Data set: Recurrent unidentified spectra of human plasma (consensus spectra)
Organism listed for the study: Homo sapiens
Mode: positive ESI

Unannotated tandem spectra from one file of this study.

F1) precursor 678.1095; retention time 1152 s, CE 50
[70.0648 / 100%; 71.0681 / 4%; 72.0804 / 8%; 86.0961 / 8%; 110.0710 / 28%; 127.0863 / 10%; 155.0812 / 19%; 213.0869 / 4%; 263.1389 / 6%; 310.1396 / 4%]

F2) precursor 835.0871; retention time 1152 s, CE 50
[70.0655 / 100%; 74.0604 / 22%; 84.0447 / 21%; 86.0968 / 54%; 110.0715 / 27%; 120.0810 / 35%; 136.0760 / 32%; 173.1287 / 89%; 201.1237 / 17%; 233.1287 / 38%]

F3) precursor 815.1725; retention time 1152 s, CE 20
[70.0647 / 29%; 72.0803 / 9%; 110.0709 / 9%; 263.1386 / 100%; 264.1422 / 13%; 421.7004 / 6%; 527.7401 / 7%; 577.2751 / 12%; 577.7766 / 7%; 815.1731 / 20%]

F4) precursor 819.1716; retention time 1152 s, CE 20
[70.0647 / 23%; 72.0803 / 10%; 221.1281 / 19%; 249.1228 / 7%; 263.1386 / 100%; 264.1420 / 11%; 527.7404 / 9%; 577.2743 / 15%; 577.7768 / 9%; 819.1713 / 32%]

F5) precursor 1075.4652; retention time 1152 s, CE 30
[70.0655 / 27%; 86.0968 / 18%; 120.0811 / 26%; 187.1443 / 71%; 215.1393 / 100%; 344.1817 / 77%; 359.1384 / 15%; 385.1352 / 44%; 472.1670 / 29%; 751.2890 / 23%]

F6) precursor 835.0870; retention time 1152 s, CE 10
[166.0865 / 10%; 173.1287 / 9%; 201.1236 / 29%; 267.1342 / 25%; 272.1607 / 42%; 744.7018 / 11%; 745.0361 / 12%; 745.3710 / 7%; 768.7164 / 7%; 835.0865 / 100%]

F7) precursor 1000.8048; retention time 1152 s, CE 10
[642.3715 / 11%; 642.8725 / 8%; 643.3744 / 3%; 819.3628 / 2%; 974.1526 / 56%; 974.4867 / 100%; 974.8204 / 78%; 975.1545 / 42%; 975.4880 / 12%; 1000.8043 / 33%]

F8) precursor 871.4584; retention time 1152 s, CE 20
[70.0619 / 7%; 263.1364 / 35%; 264.1401 / 5%; 527.7391 / 9%; 528.2407 / 5%; 577.2736 / 11%; 577.7748 / 8%; 808.8769 / 8%; 809.3779 / 9%; 871.4585 / 100%]

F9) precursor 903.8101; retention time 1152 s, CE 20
[70.0648 / 23%; 86.0961 / 5%; 110.0710 / 4%; 155.0811 / 9%; 254.1496 / 11%; 263.1387 / 100%; 264.1421 / 13%; 367.2339 / 4%; 400.1975 / 6%; 903.8091 / 8%]

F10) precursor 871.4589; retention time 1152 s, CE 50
[70.0639 / 100%; 72.0795 / 9%; 86.0952 / 20%; 110.0700 / 46%; 127.0854 / 6%; 129.1010 / 10%; 155.0804 / 8%; 213.0860 / 7%; 263.1381 / 8%; 310.1387 / 7%]

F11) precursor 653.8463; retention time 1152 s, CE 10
[86.0961 / 12%; 484.8166 / 11%; 498.8136 / 100%; 499.3150 / 52%; 499.8157 / 14%; 539.5877 / 80%; 539.9220 / 71%; 540.2566 / 31%; 540.5918 / 11%; 653.8463 / 69%]

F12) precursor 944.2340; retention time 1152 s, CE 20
[173.1273 / 39%; 201.1223 / 100%; 272.1594 / 59%; 876.4459 / 25%; 876.6959 / 51%; 876.9466 / 48%; 877.1973 / 33%; 894.4559 / 21%; 894.7064 / 21%; 944.2352 / 57%]

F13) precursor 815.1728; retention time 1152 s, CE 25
[70.0649 / 53%; 72.0805 / 12%; 110.0710 / 21%; 263.1388 / 100%; 264.1423 / 14%; 310.1394 / 6%; 421.7004 / 6%; 464.2141 / 5%; 527.7406 / 7%; 577.2751 / 6%]

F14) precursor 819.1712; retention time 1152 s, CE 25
[70.0648 / 45%; 72.0805 / 13%; 86.0962 / 6%; 110.0710 / 22%; 221.1281 / 10%; 263.1387 / 100%; 264.1422 / 13%; 421.7000 / 6%; 527.7405 / 6%; 577.2743 / 6%]

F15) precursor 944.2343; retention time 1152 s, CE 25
[129.0983 / 19%; 173.1247 / 50%; 201.1197 / 100%; 272.1572 / 33%; 876.4446 / 24%; 876.6958 / 50%; 876.9465 / 45%; 877.1972 / 30%; 877.4469 / 18%; 894.4556 / 18%]

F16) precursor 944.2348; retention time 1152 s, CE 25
[70.0654 / 17%; 129.1024 / 29%; 173.1286 / 53%; 201.1234 / 100%; 218.1500 / 16%; 233.1285 / 17%; 261.1233 / 11%; 272.1606 / 30%; 331.2337 / 9%; 332.1606 / 10%]

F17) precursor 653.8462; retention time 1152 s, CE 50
[70.0643 / 100%; 72.0799 / 15%; 86.0955 / 25%; 110.0704 / 37%; 127.0858 / 11%; 129.1013 / 15%; 155.0806 / 9%; 213.0863 / 8%; 263.1385 / 10%; 310.1392 / 6%]

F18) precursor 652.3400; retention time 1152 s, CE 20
[70.0650 / 100%; 86.0962 / 40%; 104.0527 / 38%; 263.1388 / 48%; 488.2297 / 49%; 488.5639 / 38%; 488.8986 / 16%; 539.5879 / 79%; 539.9222 / 69%; 540.2564 / 37%]

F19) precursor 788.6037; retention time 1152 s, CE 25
[70.0647 / 40%; 72.0804 / 14%; 110.0709 / 27%; 263.1386 / 100%; 264.1422 / 14%; 421.7003 / 6%; 527.7411 / 6%; 577.2745 / 8%; 577.7766 / 4%; 788.6049 / 5%]

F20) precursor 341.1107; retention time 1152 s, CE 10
[258.9435 / 1%; 276.9542 / 4%; 279.1103 / 1%; 294.9647 / 2%; 318.0652 / 1%; 323.1000 / 14%; 324.1032 / 1%; 341.1106 / 100%]

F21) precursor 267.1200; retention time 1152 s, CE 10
[203.9028 / 2%; 220.9059 / 5%; 221.1171 / 1%; 221.9140 / 2%; 225.9115 / 2%; 238.9168 / 1%; 243.9221 / 7%; 244.9644 / 3%; 249.1116 / 1%; 267.1203 / 100%]

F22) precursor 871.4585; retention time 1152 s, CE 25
[70.0649 / 59%; 86.0962 / 21%; 110.0710 / 15%; 129.1020 / 10%; 155.0812 / 8%; 263.1387 / 100%; 264.1422 / 13%; 310.1393 / 7%; 464.2136 / 9%; 527.7409 / 5%]

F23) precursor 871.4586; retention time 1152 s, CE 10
[870.8030 / 1%; 871.4583 / 63%; 871.7921 / 100%]

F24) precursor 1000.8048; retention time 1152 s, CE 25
[84.0812 / 30%; 129.1026 / 100%; 244.1660 / 42%; 396.2244 / 44%; 414.2349 / 72%; 561.3033 / 36%; 642.3714 / 29%; 819.3611 / 92%; 819.8625 / 73%; 820.3635 / 32%]

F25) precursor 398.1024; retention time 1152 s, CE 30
[80.9476 / 10%; 240.0179 / 46%; 258.0283 / 36%; 313.0862 / 17%; 331.0964 / 22%; 339.0653 / 29%; 357.0759 / 100%; 358.0596 / 41%; 375.0865 / 44%; 376.0687 / 10%]

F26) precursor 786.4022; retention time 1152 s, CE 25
[70.0650 / 38%; 72.0806 / 13%; 110.0711 / 19%; 184.0731 / 11%; 263.1387 / 100%; 264.1422 / 13%; 527.7399 / 8%; 577.2749 / 11%; 577.7765 / 7%; 786.4018 / 10%]

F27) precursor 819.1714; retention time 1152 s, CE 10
[142.9589 / 1%; 215.0046 / 1%; 219.7886 / 1%; 221.1280 / 2%; 249.1234 / 2%; 263.1389 / 3%; 335.1948 / 1%; 366.9255 / 1%; 516.5478 / 1%; 819.1721 / 100%]

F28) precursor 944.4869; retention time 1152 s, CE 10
[178.2273 / 1%; 270.2277 / 1%; 502.1052 / 1%; 514.7441 / 1%; 522.8422 / 1%; 548.3540 / 1%; 786.5472 / 1%; 788.8433 / 1%; 939.9712 / 1%; 944.4848 / 100%]

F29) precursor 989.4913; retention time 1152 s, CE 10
[178.2258 / 2%; 989.4923 / 100%]

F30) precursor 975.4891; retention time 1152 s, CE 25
[86.0968 / 74%; 120.0811 / 14%; 129.1026 / 11%; 136.0761 / 43%; 173.0560 / 11%; 191.0666 / 34%; 221.1287 / 100%; 222.1323 / 10%; 229.1185 / 11%; 249.1236 / 29%]

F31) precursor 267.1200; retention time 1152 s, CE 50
[55.0542 / 15%; 55.9344 / 28%; 56.9648 / 100%; 84.9597 / 74%; 85.0284 / 37%; 102.9703 / 20%; 159.0328 / 16%; 192.9112 / 75%; 203.9384 / 32%; 210.9217 / 98%]

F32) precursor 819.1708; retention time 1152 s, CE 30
[70.0649 / 100%; 72.0805 / 17%; 86.0598 / 7%; 86.0962 / 12%; 110.0710 / 55%; 120.0804 / 5%; 221.1282 / 5%; 263.1387 / 67%; 264.1426 / 9%; 310.1395 / 11%]

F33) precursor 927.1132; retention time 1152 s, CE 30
[70.0654 / 31%; 86.0967 / 25%; 120.0810 / 40%; 166.0534 / 62%; 173.1286 / 100%; 201.1236 / 91%; 233.1287 / 24%; 276.1014 / 32%; 277.0856 / 37%; 294.1119 / 21%]

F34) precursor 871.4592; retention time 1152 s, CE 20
[70.0649 / 29%; 86.0961 / 13%; 110.0708 / 5%; 129.1020 / 5%; 263.1387 / 100%; 264.1421 / 13%; 421.7006 / 6%; 464.2133 / 6%; 527.7409 / 7%; 871.4591 / 12%]

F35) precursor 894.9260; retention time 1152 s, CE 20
[106.0459 / 6%; 171.0727 / 5%; 189.0833 / 42%; 217.0784 / 100%; 218.0820 / 8%; 235.0890 / 10%; 288.1159 / 19%; 363.1483 / 7%; 417.1590 / 7%; 868.9156 / 5%]

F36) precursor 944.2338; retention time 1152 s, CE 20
[70.0653 / 5%; 129.1022 / 8%; 173.1286 / 37%; 201.1234 / 100%; 202.1271 / 8%; 218.1502 / 10%; 272.1604 / 55%; 273.1639 / 8%; 331.2337 / 7%; 876.6953 / 6%]

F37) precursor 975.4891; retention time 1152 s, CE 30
[86.0969 / 81%; 101.0714 / 9%; 120.0812 / 23%; 129.1026 / 19%; 136.0761 / 57%; 173.0561 / 9%; 191.0666 / 23%; 221.1287 / 100%; 222.1325 / 12%; 249.1236 / 18%]

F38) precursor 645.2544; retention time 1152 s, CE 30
[168.1014 / 4%; 182.1173 / 17%; 227.1178 / 10%; 245.1279 / 5%; 253.0969 / 100%; 254.1003 / 4%; 271.1076 / 41%; 420.1912 / 9%; 438.2019 / 8%; 627.2443 / 3%]

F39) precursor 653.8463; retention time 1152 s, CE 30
[70.0647 / 100%; 72.0804 / 19%; 86.0960 / 64%; 110.0709 / 36%; 127.0862 / 14%; 129.1017 / 41%; 155.0811 / 23%; 263.1386 / 83%; 264.1422 / 14%; 488.2290 / 11%]

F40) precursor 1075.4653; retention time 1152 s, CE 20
[187.1445 / 12%; 215.1394 / 36%; 220.0932 / 12%; 344.1817 / 100%; 345.1851 / 14%; 429.2708 / 13%; 457.2657 / 36%; 472.1669 / 16%; 751.2888 / 63%; 752.2915 / 22%]

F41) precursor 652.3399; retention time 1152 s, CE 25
[56.0493 / 18%; 70.0650 / 100%; 86.0963 / 28%; 104.0527 / 31%; 110.0711 / 20%; 263.1388 / 69%; 488.2298 / 17%; 488.5645 / 16%; 539.5881 / 17%; 539.9224 / 16%]

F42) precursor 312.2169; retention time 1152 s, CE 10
[85.0282 / 1%; 248.9003 / 3%; 253.1433 / 2%; 266.9110 / 2%; 271.9164 / 1%; 288.9282 / 1%; 312.2168 / 100%]

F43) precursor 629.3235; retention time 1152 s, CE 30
[70.0652 / 100%; 86.0965 / 37%; 110.0713 / 24%; 127.0866 / 10%; 155.0815 / 17%; 213.0872 / 11%; 247.1111 / 7%; 262.2530 / 5%; 263.1390 / 49%; 264.1428 / 6%]

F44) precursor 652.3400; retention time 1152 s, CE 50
[56.0491 / 11%; 61.0101 / 6%; 70.0647 / 100%; 72.0804 / 7%; 86.0960 / 15%; 104.0524 / 10%; 110.0709 / 34%; 155.0810 / 7%; 213.0868 / 8%; 263.1387 / 9%]

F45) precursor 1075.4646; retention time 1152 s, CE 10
[215.1392 / 4%; 220.0930 / 6%; 344.1817 / 19%; 367.1613 / 4%; 429.2705 / 6%; 457.2656 / 100%; 458.2689 / 23%; 751.2887 / 31%; 752.2918 / 11%; 1075.4624 / 4%]

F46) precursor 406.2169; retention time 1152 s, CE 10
[324.9098 / 1%; 342.9212 / 3%; 360.9309 / 2%; 365.8648 / 1%; 383.8035 / 1%; 383.8365 / 1%; 396.7305 / 1%; 406.2167 / 100%]

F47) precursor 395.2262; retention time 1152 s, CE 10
[89.0581 / 10%; 133.0844 / 11%; 177.1109 / 5%; 188.1018 / 6%; 210.1151 / 9%; 232.1282 / 11%; 254.1415 / 11%; 276.1546 / 5%; 373.0738 / 6%; 395.2260 / 100%]

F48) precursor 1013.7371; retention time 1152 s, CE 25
[86.0966 / 12%; 120.0796 / 5%; 136.0747 / 7%; 191.0654 / 11%; 221.1276 / 100%; 222.1312 / 12%; 229.1175 / 4%; 249.1226 / 26%; 304.1495 / 4%; 306.1439 / 6%]

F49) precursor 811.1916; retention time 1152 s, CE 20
[86.0963 / 48%; 136.0756 / 28%; 173.0555 / 10%; 191.0662 / 40%; 221.1284 / 100%; 222.1320 / 12%; 229.1182 / 6%; 249.1233 / 36%; 304.1502 / 7%; 306.1444 / 5%]

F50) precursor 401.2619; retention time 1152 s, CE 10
[89.0594 / 3%; 133.0857 / 4%; 177.1119 / 2%; 384.2353 / 48%; 384.7370 / 16%; 385.2382 / 3%; 392.7485 / 100%; 393.2502 / 33%; 393.7515 / 7%; 401.2617 / 20%]

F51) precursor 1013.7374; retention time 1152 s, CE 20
[86.0964 / 17%; 120.0806 / 4%; 136.0756 / 5%; 191.0661 / 15%; 221.1283 / 100%; 222.1319 / 12%; 249.1232 / 40%; 250.1268 / 5%; 304.1501 / 7%; 306.1445 / 7%]

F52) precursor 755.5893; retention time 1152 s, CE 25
[70.0645 / 17%; 86.0958 / 9%; 129.1016 / 22%; 173.1278 / 100%; 201.1228 / 88%; 218.1494 / 11%; 233.1279 / 14%; 261.1228 / 9%; 272.1600 / 24%; 701.7593 / 10%]

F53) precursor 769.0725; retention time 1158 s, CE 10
[171.1108 / 3%; 300.1540 / 1%; 561.2980 / 1%; 580.3237 / 2%; 709.8605 / 2%; 763.3994 / 3%; 763.7326 / 2%; 766.4033 / 3%; 766.9044 / 3%; 769.0721 / 100%]

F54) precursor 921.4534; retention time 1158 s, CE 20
[101.0708 / 17%; 120.0807 / 30%; 150.0582 / 20%; 173.1283 / 65%; 201.1233 / 100%; 260.1062 / 26%; 261.0903 / 22%; 272.1603 / 51%; 276.1341 / 18%; 278.1168 / 38%]

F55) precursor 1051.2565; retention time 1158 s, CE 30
[84.0419 / 23%; 101.0686 / 23%; 189.0857 / 70%; 200.1017 / 100%; 201.0855 / 68%; 217.0807 / 100%; 218.1123 / 49%; 240.0967 / 36%; 288.1179 / 35%; 328.1604 / 31%]

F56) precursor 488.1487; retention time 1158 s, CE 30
[221.1070 / 6%; 227.0635 / 4%; 253.0790 / 8%; 264.1493 / 3%; 279.0947 / 15%; 312.1162 / 100%; 313.1192 / 11%; 354.1268 / 3%; 404.1602 / 3%; 452.1273 / 6%]

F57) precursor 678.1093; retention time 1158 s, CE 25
[70.0642 / 100%; 86.0955 / 29%; 110.0704 / 25%; 155.0807 / 51%; 254.1493 / 32%; 263.1384 / 95%; 490.7977 / 22%; 539.5877 / 37%; 539.9221 / 33%; 577.2744 / 21%]

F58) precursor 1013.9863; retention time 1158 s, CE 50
[70.0624 / 100%; 86.0573 / 17%; 86.0937 / 59%; 110.0686 / 76%; 143.0789 / 11%; 171.0743 / 20%; 213.0849 / 18%; 225.1214 / 10%; 263.1372 / 11%; 310.1379 / 22%]

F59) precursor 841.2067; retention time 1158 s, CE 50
[72.0797 / 37%; 84.0433 / 100%; 86.0953 / 41%; 101.0698 / 31%; 120.0797 / 23%; 126.0538 / 27%; 189.0860 / 39%; 200.1020 / 24%; 201.0860 / 32%; 217.0810 / 32%]

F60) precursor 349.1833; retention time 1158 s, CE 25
[349.1830 / 100%]

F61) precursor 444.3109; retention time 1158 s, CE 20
[259.0783 / 1%; 444.3107 / 100%]

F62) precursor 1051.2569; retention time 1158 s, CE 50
[84.0446 / 100%; 86.0966 / 42%; 101.0705 / 38%; 120.0804 / 33%; 126.0545 / 35%; 129.1018 / 27%; 189.0866 / 62%; 200.1027 / 40%; 201.0867 / 58%; 217.0816 / 60%]

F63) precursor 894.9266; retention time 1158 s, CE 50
[60.0435 / 44%; 84.0436 / 93%; 84.0799 / 50%; 86.0956 / 100%; 102.0541 / 47%; 120.0799 / 55%; 126.0541 / 61%; 129.1014 / 43%; 189.0862 / 83%; 217.0812 / 78%]

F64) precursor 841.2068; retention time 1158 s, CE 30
[72.0795 / 69%; 84.0431 / 73%; 101.0697 / 65%; 189.0859 / 93%; 200.1019 / 72%; 201.0860 / 66%; 217.0808 / 100%; 218.1125 / 31%; 240.0969 / 25%; 288.1181 / 23%]

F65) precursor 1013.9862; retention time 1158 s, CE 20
[263.1364 / 72%; 367.2317 / 21%; 395.2267 / 22%; 480.2068 / 23%; 579.2756 / 19%; 731.8396 / 23%; 816.8744 / 64%; 817.3758 / 56%; 817.8773 / 20%; 1013.9856 / 100%]

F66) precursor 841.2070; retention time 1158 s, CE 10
[189.0866 / 34%; 200.1025 / 16%; 201.0867 / 11%; 217.0816 / 100%; 218.1132 / 54%; 288.1186 / 11%; 328.1615 / 6%; 346.1717 / 15%; 417.2089 / 14%; 841.2073 / 43%]

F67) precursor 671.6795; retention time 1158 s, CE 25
[70.0647 / 18%; 86.0960 / 36%; 110.0708 / 14%; 199.1802 / 36%; 227.1751 / 35%; 263.1387 / 43%; 284.1966 / 100%; 285.2000 / 13%; 369.2857 / 39%; 397.2805 / 10%]

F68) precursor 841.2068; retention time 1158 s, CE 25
[72.0800 / 59%; 84.0436 / 43%; 101.0701 / 51%; 189.0863 / 82%; 200.1023 / 63%; 201.0863 / 50%; 217.0812 / 100%; 218.1128 / 41%; 240.0972 / 20%; 288.1184 / 22%]

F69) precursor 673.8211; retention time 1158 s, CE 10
[673.2488 / 1%; 673.3897 / 8%; 673.8206 / 100%]

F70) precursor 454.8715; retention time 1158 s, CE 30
[70.0642 / 19%; 86.0956 / 14%; 110.0704 / 87%; 156.0760 / 70%; 368.1561 / 17%; 412.7022 / 73%; 413.2038 / 30%; 448.6948 / 100%; 449.1965 / 48%; 454.8714 / 45%]

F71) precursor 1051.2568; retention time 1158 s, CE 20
[101.0701 / 18%; 189.0864 / 44%; 200.1025 / 70%; 201.0865 / 49%; 217.0814 / 80%; 218.1130 / 100%; 288.1185 / 23%; 328.1611 / 32%; 329.1450 / 25%; 346.1716 / 29%]

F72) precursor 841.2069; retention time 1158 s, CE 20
[72.0797 / 46%; 84.0433 / 21%; 101.0698 / 35%; 189.0860 / 64%; 200.1020 / 51%; 201.0860 / 33%; 217.0809 / 100%; 218.1126 / 55%; 288.1182 / 18%; 328.1607 / 18%]

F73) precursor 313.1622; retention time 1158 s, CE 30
[84.9594 / 6%; 85.0281 / 22%; 120.0804 / 6%; 192.9104 / 8%; 210.9210 / 7%; 220.9054 / 8%; 238.9160 / 7%; 248.9004 / 9%; 266.9110 / 8%; 313.1620 / 100%]

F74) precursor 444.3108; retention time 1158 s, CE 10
[426.1475 / 1%; 444.3107 / 100%]

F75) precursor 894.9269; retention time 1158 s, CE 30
[60.0439 / 13%; 86.0960 / 14%; 106.0494 / 15%; 126.0545 / 16%; 154.0494 / 13%; 171.0759 / 18%; 189.0865 / 72%; 201.0866 / 15%; 217.0814 / 100%; 288.1186 / 17%]

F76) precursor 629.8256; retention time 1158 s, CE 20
[70.0651 / 10%; 173.1284 / 100%; 201.1233 / 84%; 272.1604 / 33%; 584.6332 / 11%; 584.8001 / 16%; 584.9675 / 18%; 585.1344 / 13%; 596.6397 / 12%; 596.8072 / 14%]

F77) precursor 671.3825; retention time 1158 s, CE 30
[86.0947 / 1%; 110.0695 / 1%; 671.3822 / 100%]

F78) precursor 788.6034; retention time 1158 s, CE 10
[263.1387 / 3%; 577.2753 / 2%; 577.7780 / 3%; 788.6035 / 100%]

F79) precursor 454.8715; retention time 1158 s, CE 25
[110.0703 / 22%; 156.0759 / 26%; 368.1561 / 8%; 412.7022 / 10%; 413.2036 / 4%; 448.6948 / 37%; 448.8680 / 7%; 449.1972 / 20%; 449.6976 / 4%; 454.8714 / 100%]

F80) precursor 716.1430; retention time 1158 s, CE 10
[60.0444 / 3%; 106.0501 / 15%; 189.0870 / 17%; 217.0821 / 71%; 218.0852 / 3%; 235.0926 / 11%; 288.1189 / 4%; 695.1336 / 2%; 695.5359 / 5%; 716.1428 / 100%]

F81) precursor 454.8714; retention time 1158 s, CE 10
[454.8716 / 100%; 455.2056 / 73%]

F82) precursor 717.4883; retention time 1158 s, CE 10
[717.4878 / 100%]

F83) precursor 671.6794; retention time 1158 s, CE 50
[70.0644 / 100%; 86.0957 / 74%; 110.0706 / 49%; 127.0859 / 15%; 155.0808 / 14%; 199.1800 / 34%; 213.0865 / 10%; 227.1749 / 16%; 263.1386 / 9%; 310.1393 / 8%]

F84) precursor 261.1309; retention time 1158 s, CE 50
[56.9641 / 93%; 72.9365 / 32%; 84.9591 / 100%; 93.0567 / 47%; 111.8914 / 25%; 129.9020 / 38%; 134.0121 / 27%; 147.9126 / 30%; 165.9232 / 39%; 261.1308 / 29%]

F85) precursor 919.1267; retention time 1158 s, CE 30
[86.0966 / 43%; 101.0711 / 19%; 110.0714 / 100%; 129.1024 / 19%; 172.0717 / 44%; 175.1190 / 31%; 240.1344 / 19%; 255.1088 / 22%; 273.1194 / 30%; 322.1874 / 57%]

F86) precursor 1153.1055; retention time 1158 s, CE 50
[84.0394 / 35%; 84.0757 / 61%; 86.0914 / 100%; 102.0500 / 35%; 129.0974 / 79%; 143.1131 / 46%; 171.1092 / 40%; 231.0940 / 16%; 241.0785 / 38%; 259.0891 / 22%]

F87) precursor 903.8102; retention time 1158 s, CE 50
[70.0636 / 100%; 72.0793 / 6%; 86.0950 / 9%; 110.0698 / 40%; 127.0851 / 10%; 155.0801 / 25%; 213.0857 / 6%; 254.1488 / 7%; 263.1379 / 6%; 310.1385 / 6%]

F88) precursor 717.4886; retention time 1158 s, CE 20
[717.4879 / 100%]

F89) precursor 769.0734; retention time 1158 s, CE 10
[106.0498 / 5%; 143.1180 / 26%; 171.1129 / 28%; 300.1556 / 14%; 387.7089 / 5%; 429.1976 / 7%; 508.2979 / 5%; 561.2994 / 5%; 763.7323 / 5%; 769.0736 / 100%]

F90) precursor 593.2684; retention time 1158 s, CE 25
[285.1228 / 100%; 299.1384 / 40%; 300.1458 / 22%; 450.2019 / 39%; 558.2471 / 20%; 567.2358 / 20%; 584.2626 / 59%; 584.7555 / 30%; 585.2625 / 37%; 593.2678 / 73%]

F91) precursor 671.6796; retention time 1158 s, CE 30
[70.0644 / 58%; 86.0957 / 63%; 110.0706 / 33%; 155.0808 / 25%; 199.1800 / 60%; 227.1749 / 50%; 263.1386 / 73%; 284.1964 / 100%; 285.1999 / 14%; 369.2856 / 22%]

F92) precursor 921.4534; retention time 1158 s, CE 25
[101.0709 / 22%; 120.0808 / 56%; 150.0583 / 20%; 173.1284 / 83%; 201.1234 / 100%; 260.1063 / 33%; 261.0904 / 26%; 272.1605 / 27%; 276.1343 / 21%; 278.1169 / 25%]

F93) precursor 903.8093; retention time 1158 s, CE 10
[263.1369 / 2%; 903.8090 / 100%]

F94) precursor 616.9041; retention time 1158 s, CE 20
[60.0447 / 12%; 126.0551 / 4%; 154.0500 / 11%; 171.0766 / 13%; 189.0871 / 84%; 190.0905 / 5%; 201.0871 / 3%; 217.0820 / 100%; 218.0856 / 7%; 288.1190 / 10%]

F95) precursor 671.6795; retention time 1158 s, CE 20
[86.0961 / 23%; 199.1802 / 34%; 227.1752 / 33%; 263.1387 / 24%; 284.1966 / 100%; 285.2000 / 14%; 369.2857 / 72%; 370.2890 / 14%; 397.2806 / 33%; 539.5879 / 11%]

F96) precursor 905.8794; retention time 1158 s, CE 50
[56.0500 / 59%; 74.0242 / 57%; 84.0449 / 57%; 86.0969 / 80%; 102.0555 / 72%; 120.0813 / 80%; 136.0762 / 100%; 166.0538 / 98%; 189.0876 / 85%; 217.0825 / 90%]

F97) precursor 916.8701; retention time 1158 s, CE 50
[84.0449 / 47%; 86.0969 / 58%; 102.0554 / 69%; 126.0554 / 50%; 154.0503 / 35%; 171.0769 / 31%; 173.0925 / 37%; 189.0874 / 100%; 201.0874 / 36%; 217.0823 / 95%]

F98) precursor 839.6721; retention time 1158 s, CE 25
[70.0656 / 19%; 72.0812 / 100%; 117.1026 / 51%; 211.1081 / 39%; 228.1345 / 97%; 229.1549 / 54%; 233.1288 / 14%; 261.1237 / 13%; 783.1405 / 12%; 783.3916 / 10%]

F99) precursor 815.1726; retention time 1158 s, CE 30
[70.0647 / 100%; 72.0804 / 18%; 86.0960 / 6%; 110.0709 / 49%; 155.0811 / 5%; 263.1386 / 98%; 264.1422 / 13%; 310.1395 / 11%; 421.7003 / 5%; 464.2133 / 5%]

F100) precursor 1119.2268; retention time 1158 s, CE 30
[70.0656 / 46%; 72.0813 / 100%; 117.1027 / 52%; 132.1023 / 11%; 194.0815 / 10%; 211.1081 / 26%; 228.1346 / 42%; 229.1550 / 68%; 233.1288 / 25%; 261.1236 / 22%]

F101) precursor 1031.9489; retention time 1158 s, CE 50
[70.0656 / 100%; 86.0969 / 17%; 101.0714 / 9%; 120.0812 / 34%; 185.0925 / 10%; 187.1445 / 61%; 212.1033 / 16%; 213.0874 / 12%; 215.1394 / 18%; 270.1088 / 9%]

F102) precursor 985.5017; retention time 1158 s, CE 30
[70.0645 / 28%; 86.0959 / 5%; 110.0707 / 100%; 235.1184 / 9%; 263.1385 / 43%; 264.1421 / 6%; 273.1342 / 6%; 301.1291 / 6%; 382.1884 / 10%; 400.1975 / 10%]

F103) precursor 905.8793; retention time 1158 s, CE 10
[166.0535 / 88%; 386.1382 / 22%; 417.1617 / 26%; 514.1974 / 20%; 603.2256 / 34%; 661.2318 / 29%; 690.2577 / 17%; 803.3416 / 14%; 895.3324 / 23%; 905.8786 / 100%]

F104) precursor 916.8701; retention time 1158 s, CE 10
[166.0534 / 5%; 329.1164 / 2%; 386.1382 / 2%; 514.1976 / 1%; 603.2248 / 1%; 683.2124 / 1%; 803.3410 / 1%; 898.4152 / 2%; 899.4170 / 1%; 916.8692 / 100%]

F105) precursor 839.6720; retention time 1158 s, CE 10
[72.0812 / 1%; 228.1345 / 8%; 782.8892 / 1%; 783.1404 / 1%; 783.3913 / 2%; 839.6729 / 100%]

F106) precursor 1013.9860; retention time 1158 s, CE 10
[263.1360 / 1%; 816.8742 / 1%; 817.3753 / 1%; 1013.9852 / 100%]

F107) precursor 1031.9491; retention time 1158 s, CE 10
[215.1392 / 3%; 280.1295 / 6%; 344.1817 / 22%; 345.1852 / 3%; 429.2707 / 7%; 457.2656 / 100%; 458.2689 / 22%; 664.2571 / 46%; 665.2602 / 13%; 1031.9490 / 3%]

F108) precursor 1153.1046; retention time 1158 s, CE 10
[561.2958 / 1%; 1153.1038 / 100%]

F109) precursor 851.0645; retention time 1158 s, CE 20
[56.0490 / 20%; 70.0647 / 14%; 86.0960 / 100%; 104.0524 / 42%; 187.1437 / 22%; 215.1385 / 32%; 344.1811 / 75%; 457.2652 / 33%; 585.2645 / 25%; 585.7654 / 14%]

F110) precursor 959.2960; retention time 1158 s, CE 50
[70.0658 / 100%; 74.0607 / 40%; 84.0451 / 46%; 84.0815 / 86%; 86.0971 / 37%; 120.0814 / 89%; 129.1028 / 52%; 136.0763 / 99%; 145.0977 / 47%; 232.1410 / 43%]

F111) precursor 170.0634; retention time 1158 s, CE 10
[88.9528 / 1%; 130.0500 / 1%; 136.0759 / 1%; 142.0687 / 1%; 146.0299 / 1%; 146.9818 / 2%; 147.9899 / 1%; 148.0186 / 1%; 164.0405 / 1%; 170.0635 / 100%]

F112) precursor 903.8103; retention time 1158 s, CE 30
[70.0646 / 100%; 86.0959 / 15%; 110.0708 / 29%; 127.0860 / 7%; 155.0809 / 32%; 254.1495 / 17%; 263.1385 / 80%; 264.1421 / 10%; 310.1394 / 11%; 464.2139 / 7%]

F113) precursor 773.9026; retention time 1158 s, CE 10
[770.9019 / 5%; 771.0681 / 24%; 771.2354 / 15%; 771.4026 / 22%; 771.5680 / 16%; 771.7356 / 6%; 771.9030 / 4%; 772.0687 / 2%; 773.9035 / 100%]

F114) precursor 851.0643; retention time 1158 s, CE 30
[56.0490 / 32%; 70.0647 / 86%; 86.0960 / 100%; 104.0524 / 46%; 175.1185 / 17%; 187.1437 / 79%; 212.1026 / 30%; 215.1386 / 80%; 344.1812 / 83%; 471.1830 / 32%]

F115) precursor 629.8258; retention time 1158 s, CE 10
[173.1285 / 37%; 201.1235 / 52%; 272.1605 / 48%; 273.1635 / 6%; 584.8011 / 7%; 584.9691 / 8%; 596.4738 / 6%; 596.6381 / 6%; 596.8066 / 6%; 629.8263 / 100%]

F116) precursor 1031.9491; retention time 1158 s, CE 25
[120.0812 / 20%; 187.1444 / 36%; 215.1394 / 72%; 280.1296 / 17%; 344.1818 / 100%; 385.1356 / 34%; 472.1675 / 24%; 532.2040 / 17%; 664.2572 / 79%; 665.2603 / 21%]

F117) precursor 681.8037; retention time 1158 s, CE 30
[110.0691 / 71%; 156.0747 / 100%; 350.1445 / 25%; 368.1552 / 45%; 448.6938 / 77%; 449.1947 / 28%; 604.2686 / 45%; 604.7697 / 23%; 613.2736 / 23%; 681.8032 / 32%]

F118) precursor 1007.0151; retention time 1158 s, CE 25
[70.0646 / 22%; 86.0958 / 20%; 110.0708 / 17%; 155.0809 / 12%; 199.1800 / 20%; 227.1749 / 30%; 263.1385 / 69%; 284.1963 / 100%; 285.2000 / 12%; 369.2854 / 38%]
